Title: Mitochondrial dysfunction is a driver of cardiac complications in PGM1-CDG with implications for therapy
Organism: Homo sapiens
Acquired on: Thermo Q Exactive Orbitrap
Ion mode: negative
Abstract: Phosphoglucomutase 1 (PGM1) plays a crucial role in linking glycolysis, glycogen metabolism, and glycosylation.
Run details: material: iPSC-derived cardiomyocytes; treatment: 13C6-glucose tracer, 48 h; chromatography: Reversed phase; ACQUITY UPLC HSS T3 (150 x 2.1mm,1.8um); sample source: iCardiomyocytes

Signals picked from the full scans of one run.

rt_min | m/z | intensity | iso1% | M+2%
2.69 | 131.091 | 2.3e6 | - | -
2.69 | 307.047 | 2.1e6 | - | -
2.69 | 212.090 | 1.4e6 | - | -
2.69 | 293.031 | 4.6e5 | - | -
2.77 | 140.012 | 7.6e6 | - | -
2.77 | 119.035 | 3.3e6 | - | -
2.82 | 141.017 | 8.4e6 | - | -
2.83 | 180.067 | 4.8e6 | - | -
2.92 | 119.035 | 4.1e6 | - | -
2.94 | 141.017 | 9.1e6 | - | -
2.94 | 116.929 | 6.9e6 | - | -
2.97 | 141.017 | 8.9e6 | - | -
3.04 | 140.012 | 9.1e6 | - | -
3.05 | 141.017 | 9.6e6 | - | -
3.05 | 119.035 | 3.7e6 | - | -
3.08 | 140.012 | 8.2e6 | - | -
3.15 | 119.035 | 3.6e6 | - | -
3.21 | 116.929 | 7.9e6 | - | -
3.23 | 141.017 | 9.8e6 | - | -
3.30 | 155.002 | 2.2e6 | - | -
3.32 | 140.012 | 1.0e7 | - | -
3.32 | 119.035 | 3.3e6 | - | -
3.32 | 156.013 | 2.4e6 | - | -
3.41 | 140.012 | 1.2e7 | - | -
3.41 | 141.017 | 1.0e7 | - | -
3.41 | 119.035 | 3.8e6 | - | -
3.41 | 155.002 | 2.5e6 | - | -
3.46 | 140.012 | 1.2e7 | - | -
3.46 | 116.929 | 8.9e6 | - | -
3.52 | 116.929 | 9.5e6 | - | -
3.54 | 116.929 | 1.1e7 | - | -
3.54 | 156.013 | 2.4e6 | - | -
3.54 | 78.959 | 1.1e6 | - | -
3.59 | 222.015 | 1.2e6 | - | -
3.59 | 281.031 | 1.1e6 | 5 | -
3.60 | 119.035 | 3.4e6 | - | -
3.63 | 116.929 | 1.1e7 | - | -
3.63 | 155.002 | 2.5e6 | - | -
3.63 | 121.030 | 1.9e6 | - | -
3.66 | 119.035 | 3.7e6 | - | -
